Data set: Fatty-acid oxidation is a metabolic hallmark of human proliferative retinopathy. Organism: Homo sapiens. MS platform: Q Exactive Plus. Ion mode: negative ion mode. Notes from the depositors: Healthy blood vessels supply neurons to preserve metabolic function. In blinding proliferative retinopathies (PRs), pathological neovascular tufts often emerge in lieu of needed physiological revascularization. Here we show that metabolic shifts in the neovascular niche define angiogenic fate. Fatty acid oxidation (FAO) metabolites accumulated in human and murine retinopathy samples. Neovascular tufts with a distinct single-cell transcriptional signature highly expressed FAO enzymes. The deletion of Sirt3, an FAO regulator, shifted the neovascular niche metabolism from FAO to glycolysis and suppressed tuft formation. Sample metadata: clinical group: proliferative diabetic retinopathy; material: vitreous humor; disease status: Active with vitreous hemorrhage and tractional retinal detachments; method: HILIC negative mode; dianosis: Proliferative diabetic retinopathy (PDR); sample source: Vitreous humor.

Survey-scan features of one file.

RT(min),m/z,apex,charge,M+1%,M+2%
4.21,315.112,2.4e5,-,-,-
4.21,470.257,2.3e5,-,-,-
4.21,275.072,1.5e5,-,-,-
4.21,526.988,1.5e5,-,-,-
4.22,141.011,1.5e6,-,-,-
4.22,113.022,1.5e6,-,-,-
4.22,198.976,8.5e5,-,-,-
4.22,200.973,3.4e5,-,-,-
4.22,541.338,3.4e5,-,-,-
4.22,214.079,2.3e5,-,-,-
4.22,513.299,1.8e5,1,33,-
4.22,555.356,1.5e5,-,-,-
4.22,524.312,1.4e5,-,-,-
4.22,130.944,1.4e5,-,-,-
4.22,501.299,4.1e5,1,26,44
4.22,402.975,1.8e5,-,-,-
4.22,515.323,1.6e5,-,-,-
4.22,529.294,1.6e5,-,-,-
4.22,99.006,1.3e6,-,-,-
4.22,487.284,1.2e6,1,23,32
4.22,503.279,4.5e5,-,-,-
4.22,309.218,2.4e5,-,-,-
4.22,201.038,2.3e5,-,-,-
4.22,505.276,2.0e5,-,-,-
4.22,325.213,1.4e5,-,-,-
4.23,461.268,7.5e5,1,25,33
4.23,212.067,2.7e5,-,-,-
4.23,489.263,1.4e5,-,-,-
4.23,474.253,1.3e5,-,-,-
4.23,517.295,4.1e5,1,35,39
4.23,475.284,3.2e5,-,-,-
4.23,320.971,2.6e5,-,-,-
4.23,143.032,2.1e5,-,-,-
4.23,460.237,2.0e5,-,-,-
4.23,88.978,1.5e5,-,-,-
4.23,211.022,1.4e5,-,-,-
4.24,418.226,1.9e5,-,-,-
4.24,197.043,1.4e5,-,-,-
4.25,224.023,8.6e5,1,20,-
4.25,212.065,3.3e5,-,-,-
4.25,129.022,2.8e5,-,-,-
4.25,141.022,1.6e6,-,-,-
4.25,141.024,7.0e5,-,-,-
4.25,551.032,6.6e5,-,-,-
4.25,273.023,2.3e5,-,-,-
4.25,211.059,1.8e5,-,-,-
4.25,391.257,1.4e5,-,-,-
4.26,171.028,1.5e6,-,-,-
4.26,150.056,3.2e5,-,-,-
4.26,633.038,2.4e5,-,-,-
4.26,469.030,1.6e6,-,-,-
4.26,492.991,1.6e5,-,-,-
4.27,388.030,4.7e5,1,31,-
4.27,482.302,2.9e5,-,-,-
4.27,527.323,2.1e5,-,-,-
4.27,175.036,1.9e5,-,-,-
4.27,82.003,1.5e5,-,-,-
4.27,345.016,1.3e6,-,-,-
4.27,149.046,1.1e6,1,9,-
4.27,359.032,2.3e5,-,-,-
4.27,709.355,1.8e5,-,-,-
4.28,137.036,1.7e5,-,-,-
4.28,277.028,4.3e5,-,-,-
4.29,235.112,2.7e5,-,-,-
4.29,149.046,1.3e6,-,-,-
4.29,175.051,2.0e5,-,-,-
4.29,143.991,1.5e5,-,-,-
4.29,441.035,1.4e5,-,-,-
4.29,105.019,1.4e6,-,-,-
4.29,427.019,7.0e5,-,-,-
4.29,100.934,3.5e5,-,-,-
4.29,195.025,1.8e5,-,-,-
4.29,448.260,1.6e5,-,-,-
4.29,568.387,1.5e5,-,-,-
4.29,346.019,1.4e5,-,-,-
4.30,485.313,1.3e6,-,-,-
4.30,449.292,1.0e6,1,24,-
4.30,196.073,8.5e5,-,-,-
4.30,132.030,3.6e5,-,-,-
4.30,508.317,3.1e5,-,-,-
4.30,691.388,2.5e5,1,19,-
4.30,470.033,2.4e5,-,-,-
4.30,410.988,1.6e5,-,-,-
4.30,328.985,1.5e5,-,-,-
4.30,425.292,7.5e5,-,-,-
4.30,509.022,3.2e5,-,-,-
4.30,414.255,2.8e5,1,17,-
4.30,439.307,2.3e5,-,-,-
4.30,303.005,1.9e5,-,-,-
4.30,385.009,1.4e5,-,-,-
4.31,525.344,1.3e6,1,29,-
4.31,537.343,7.1e5,-,-,-
4.31,299.117,4.7e5,-,-,-
4.31,509.313,2.0e5,-,-,-
4.31,515.300,1.9e5,-,-,-
4.31,373.011,3.6e5,-,-,-
4.31,457.297,1.3e5,-,-,-
4.32,291.007,5.7e5,-,-,-
4.32,119.035,8.1e5,-,-,-
4.32,464.310,1.4e5,-,-,-
4.33,212.067,2.5e5,-,-,-
4.33,141.071,2.3e5,-,-,-
4.33,506.349,1.4e5,-,-,-
4.33,141.026,3.8e5,-,-,-
4.33,130.087,2.6e5,-,-,-
4.33,117.019,2.1e5,-,-,-
4.33,381.009,2.1e5,-,-,-
4.33,175.051,2.1e5,-,-,-
4.33,409.278,1.4e5,-,-,-
4.34,187.023,7.0e5,-,-,-
4.34,209.004,4.8e5,-,-,-
4.34,142.023,2.9e5,-,-,-
4.34,201.038,2.5e5,-,-,-
4.34,492.334,1.4e5,-,-,-
4.34,263.012,1.3e6,-,-,-
4.34,257.046,7.2e5,-,-,-
4.34,467.302,6.7e5,-,-,-
4.34,635.360,2.8e5,-,-,-
4.34,551.359,2.7e5,-,-,-
4.34,278.154,2.4e5,-,-,-
4.34,513.329,2.2e5,-,-,-
4.34,203.017,2.2e5,-,-,-
4.34,321.197,1.9e5,-,-,-
4.34,510.296,1.9e5,-,-,-
4.34,568.387,1.8e5,-,-,-
4.34,455.014,1.7e5,-,-,-
4.34,187.973,1.5e5,-,-,-
4.34,453.286,1.4e5,-,-,-
4.35,507.295,1.6e5,-,-,-
4.35,135.035,1.4e5,-,-,-
4.35,147.030,8.8e5,-,-,-
4.35,90.028,4.0e5,-,-,-
4.36,512.331,9.9e5,-,-,-
4.36,191.056,9.8e5,1,11,-
4.36,637.358,1.4e5,-,-,-
4.37,365.223,5.7e5,-,-,-
4.37,599.381,2.9e5,-,-,-
4.37,617.350,2.6e5,-,-,-
4.37,553.338,2.1e5,-,-,-
4.37,123.012,1.9e5,-,-,-
4.37,567.355,1.6e5,-,-,-
4.37,426.294,1.4e5,-,-,-
4.37,457.296,1.4e5,-,-,-
4.37,147.030,1.5e6,-,-,-
4.37,494.302,8.5e5,-,-,-
4.37,499.329,3.6e5,-,-,-
4.37,141.012,1.2e6,-,-,-
4.37,229.033,1.3e5,-,-,-
4.38,174.041,6.8e5,-,-,-
4.38,83.014,1.8e5,-,-,-
4.38,331.000,1.3e5,-,-,-
4.39,141.011,1.5e6,-,-,-
4.39,148.033,1.9e5,-,-,-
4.39,103.004,1.1e6,-,-,-
4.39,121.030,2.1e5,-,-,-
4.39,111.009,1.9e5,-,-,-
4.39,408.266,1.3e5,-,-,-
4.40,157.123,3.2e5,-,-,-
4.40,273.023,1.8e5,-,-,-
4.40,245.028,1.5e5,-,-,-
4.40,211.023,4.6e5,-,-,-
4.40,431.281,2.0e5,-,-,-
4.40,450.276,1.4e5,-,-,-
4.40,85.029,1.1e6,-,-,-
4.40,119.017,8.4e5,-,-,-
4.40,286.105,3.0e5,-,-,-
4.40,250.108,2.7e5,-,-,-
4.40,213.002,1.6e5,-,-,-
4.40,613.399,1.4e5,-,-,-
4.41,212.086,3.5e5,-,-,-
4.41,167.045,2.4e5,-,-,-
4.41,131.024,1.6e5,-,-,-
4.41,270.102,1.4e5,-,-,-
4.41,498.315,1.3e5,-,-,-
4.41,108.996,6.6e5,-,-,-
4.41,450.323,2.4e5,-,-,-
4.41,289.073,1.8e5,-,-,-
4.41,509.313,1.8e5,-,-,-
4.41,301.096,1.5e5,-,-,-
4.42,214.079,1.9e5,-,-,-
4.42,140.965,1.8e5,-,-,-
4.42,495.333,1.7e5,-,-,-
4.42,212.089,1.5e5,-,-,-
4.42,468.286,8.6e5,-,-,-
4.42,135.034,4.6e5,-,-,-
4.42,71.014,2.6e5,-,-,-
4.42,527.323,2.1e5,-,-,-
4.43,94.981,1.3e6,-,-,-
4.43,119.017,8.8e5,-,-,-
4.43,88.040,1.6e5,-,-,-
4.44,149.046,8.3e5,-,-,-
4.44,218.036,2.0e5,-,-,-
4.44,131.083,1.4e6,-,-,-
4.44,75.009,1.0e6,-,-,-
4.44,203.018,2.7e5,-,-,-
4.45,71.014,2.8e5,-,-,-
4.45,299.036,2.6e5,-,-,-
4.45,231.049,1.8e5,-,-,-
4.45,157.012,1.1e6,1,4,-
4.45,117.019,2.4e5,-,-,-
4.45,643.366,1.5e5,-,-,-
4.45,239.015,1.4e5,-,-,-
4.46,309.105,3.9e5,-,-,-
4.46,293.049,2.5e5,-,-,-
4.46,175.035,2.3e5,-,-,-
4.46,147.410,1.4e5,-,-,-
4.46,515.323,1.4e5,-,-,-
4.47,303.118,3.9e5,-,-,-
4.47,580.387,1.5e5,-,-,-
4.47,571.398,1.5e5,-,-,-
4.47,473.111,1.5e5,-,-,-
4.47,220.008,1.5e5,-,-,-
4.47,587.345,1.3e5,-,-,-
4.47,381.039,1.3e5,-,-,-
4.47,273.241,1.6e5,-,-,-
4.47,136.034,1.6e6,-,-,-
4.47,513.329,1.8e5,-,-,-
4.48,113.022,1.2e6,-,-,-
4.48,349.192,1.5e5,-,-,-
4.48,486.316,4.2e5,-,-,-
4.48,199.107,3.9e5,-,-,-
4.48,185.091,3.5e5,-,-,-
4.48,169.017,3.4e5,-,-,-
4.48,498.315,2.1e5,-,-,-
4.48,121.030,1.8e5,-,-,-
4.49,213.086,1.0e6,1,11,-
4.49,554.372,4.9e5,-,-,-
4.49,481.318,4.3e5,-,-,-
4.49,420.265,2.8e5,1,16,-
4.49,523.328,2.4e5,-,-,-
4.49,453.286,2.2e5,-,-,-
4.49,132.086,2.0e5,-,-,-
4.49,141.028,1.9e5,-,-,-
4.49,261.057,1.7e5,-,-,-
4.49,85.027,1.6e5,-,-,-
4.49,528.355,1.5e5,-,-,-
4.49,661.375,1.4e5,-,-,-
4.50,343.155,1.5e5,-,-,-
4.50,146.102,7.0e5,-,-,-
4.50,175.036,3.0e5,-,-,-
4.50,313.186,1.6e5,-,-,-
4.50,211.010,1.6e5,-,-,-
4.50,392.234,1.3e5,-,-,-
4.51,113.022,1.7e6,-,-,-
4.51,94.981,1.5e6,-,-,-
4.51,434.300,6.6e5,-,-,-
4.51,463.307,5.9e5,-,-,-
4.51,357.170,5.3e5,-,-,-
4.51,435.276,4.7e5,-,-,-
4.51,475.307,3.0e5,1,20,-
4.51,538.346,2.5e5,-,-,-
4.51,461.291,2.4e5,-,-,-
4.51,597.413,2.2e5,-,-,-
4.51,371.186,2.1e5,-,-,-
4.51,391.108,2.0e5,-,-,-
4.51,391.239,1.9e5,-,-,-
4.51,295.089,1.8e5,-,-,-
4.51,207.059,1.4e5,-,-,-
4.51,438.276,1.4e5,-,-,-
4.51,155.046,5.7e5,-,-,-
4.51,507.295,1.5e5,-,-,-
4.52,383.234,1.6e5,-,-,-
4.52,141.012,1.1e6,-,-,-
4.52,214.079,1.8e5,-,-,-
4.52,418.249,1.7e5,-,-,-
4.53,471.297,3.1e5,-,-,-
4.53,283.029,1.5e5,-,-,-
4.54,119.017,1.0e6,-,-,-
4.54,247.044,6.0e5,-,-,-
4.54,187.023,3.2e5,-,-,-
4.54,83.036,1.3e5,-,-,-
4.54,364.239,6.9e5,-,-,-
4.54,99.009,3.5e5,-,-,-
4.54,451.308,2.5e5,1,20,-
4.54,356.099,2.2e5,-,-,-
4.54,535.328,2.0e5,-,-,-
4.54,539.323,1.7e5,-,-,-
4.54,555.375,1.4e5,-,-,-
4.55,181.051,2.6e5,-,-,-
4.55,329.047,1.6e5,-,-,-
4.55,167.045,3.1e5,-,-,-
4.55,480.286,1.7e5,-,-,-
4.55,83.014,1.3e5,-,-,-
4.55,141.011,1.2e6,-,-,-
4.55,108.996,1.0e6,-,-,-
4.55,174.059,3.8e5,-,-,-
4.55,424.260,1.8e5,-,-,-
4.55,454.271,1.8e5,-,-,-
4.55,304.170,1.5e5,-,-,-
4.55,163.061,1.4e5,-,-,-
4.56,476.339,3.4e5,-,-,-
4.56,469.288,2.0e5,-,-,-
4.56,73.029,1.7e5,-,-,-
4.56,249.976,1.6e5,-,-,-
4.56,494.320,2.2e5,-,-,-
4.56,71.014,2.2e5,-,-,-
4.56,366.226,1.3e5,-,-,-
4.57,497.313,6.2e5,-,-,-
4.57,212.083,3.1e5,-,-,-
4.57,581.371,3.1e5,-,-,-
4.57,175.050,2.9e5,-,-,-
4.57,495.304,2.6e5,-,-,-
4.57,209.073,2.6e5,-,-,-
4.57,175.051,3.4e5,-,-,-
4.58,175.035,3.0e5,-,-,-
4.58,111.009,1.9e5,-,-,-
4.59,192.070,6.1e5,-,-,-
4.59,492.286,3.1e5,-,-,-
4.59,334.144,2.1e5,-,-,-
4.59,108.996,1.1e6,-,-,-
4.59,390.255,6.4e5,-,-,-
4.59,442.271,2.1e5,-,-,-
4.59,489.323,1.5e5,-,-,-
4.59,464.310,1.5e5,-,-,-
4.59,447.276,1.5e5,-,-,-
4.60,348.070,1.3e6,1,16,-
4.60,493.318,8.2e5,-,-,-
4.60,430.073,2.7e5,1,13,-
4.60,673.378,1.4e5,-,-,-
4.60,306.149,1.9e5,-,-,-
4.61,129.056,9.5e5,-,-,-
4.61,391.258,1.4e5,-,-,-
4.62,108.996,1.2e6,-,-,-
4.62,253.075,5.5e5,-,-,-
4.62,277.056,1.9e5,-,-,-
4.62,141.028,1.7e5,-,-,-
4.62,141.001,1.4e5,-,-,-
4.62,142.023,1.9e5,-,-,-
4.62,251.052,1.5e5,-,-,-
4.63,113.022,1.5e6,1,3,-
4.63,257.070,7.5e5,-,-,-
4.63,194.053,5.3e5,-,-,-
4.63,272.089,1.8e5,-,-,-
4.63,71.014,1.6e5,-,-,-
4.63,514.303,1.5e5,-,-,-
4.63,212.086,3.3e5,-,-,-
4.64,175.050,3.2e5,-,-,-
4.64,235.064,1.7e5,-,-,-
4.64,195.058,1.4e5,-,-,-
4.64,459.312,3.3e5,-,-,-
4.65,448.260,1.6e5,-,-,-
4.65,214.079,1.4e5,-,-,-
4.65,406.250,3.3e5,-,-,-
4.65,509.313,1.6e5,-,-,-
4.65,426.294,1.3e5,-,-,-
4.66,416.270,3.7e5,-,-,-
4.67,261.127,1.3e5,-,-,-
4.68,283.264,2.0e5,-,-,-
4.68,218.007,1.7e5,-,-,-
4.68,536.360,1.3e5,-,-,-
4.68,141.012,9.2e5,-,-,-
4.68,175.035,3.1e5,-,-,-
4.68,71.014,2.2e5,-,-,-
4.68,212.089,1.4e5,-,-,-
4.69,145.098,1.7e6,-,-,-
4.69,468.304,1.8e5,-,-,-
4.69,141.028,1.5e5,-,-,-
4.69,208.073,1.3e6,-,-,-
4.69,108.996,1.2e6,-,-,-
4.69,211.064,6.9e5,-,-,-
4.69,299.006,3.7e5,-,-,-
4.69,432.265,2.2e5,-,-,-
4.69,519.333,1.7e5,1,28,-
4.69,175.036,2.9e5,-,-,-
4.69,157.033,2.4e5,-,-,-
4.69,263.107,2.3e5,-,-,-
4.69,233.047,1.8e5,-,-,-
4.69,249.976,1.5e5,-,-,-
4.70,141.012,9.1e5,-,-,-
4.70,267.091,2.4e5,-,-,-
4.70,202.054,1.9e5,-,-,-
4.70,151.040,1.9e5,-,-,-
4.70,450.276,1.9e5,-,-,-
4.70,476.291,1.7e5,-,-,-
4.70,283.029,1.4e5,-,-,-
4.70,155.035,2.8e5,-,-,-
4.71,175.025,8.9e5,-,-,-
4.71,115.004,6.7e5,-,-,-
4.71,212.066,2.9e5,-,-,-
4.71,211.010,2.3e5,-,-,-
4.72,142.998,2.0e5,-,-,-
4.72,129.056,1.2e6,-,-,-
4.73,141.011,8.5e5,-,-,-
4.73,225.080,5.0e5,-,-,-
4.73,205.054,3.0e5,-,-,-
4.73,200.989,1.1e6,-,-,-
4.73,291.102,2.2e5,-,-,-
4.73,123.012,1.7e5,-,-,-
4.73,299.063,2.1e5,-,-,-
4.74,108.996,1.3e6,-,-,-
4.74,71.014,4.3e5,-,-,-
4.74,175.036,3.1e5,-,-,-
4.74,301.096,3.0e5,-,-,-
4.74,116.027,1.7e5,-,-,-
4.74,351.094,2.0e5,-,-,-
4.74,365.109,1.4e5,-,-,-
4.75,129.056,1.3e6,1,9,-
4.75,113.022,1.6e6,-,-,-
4.75,76.970,9.1e5,-,-,-
4.75,181.037,5.9e5,-,-,-
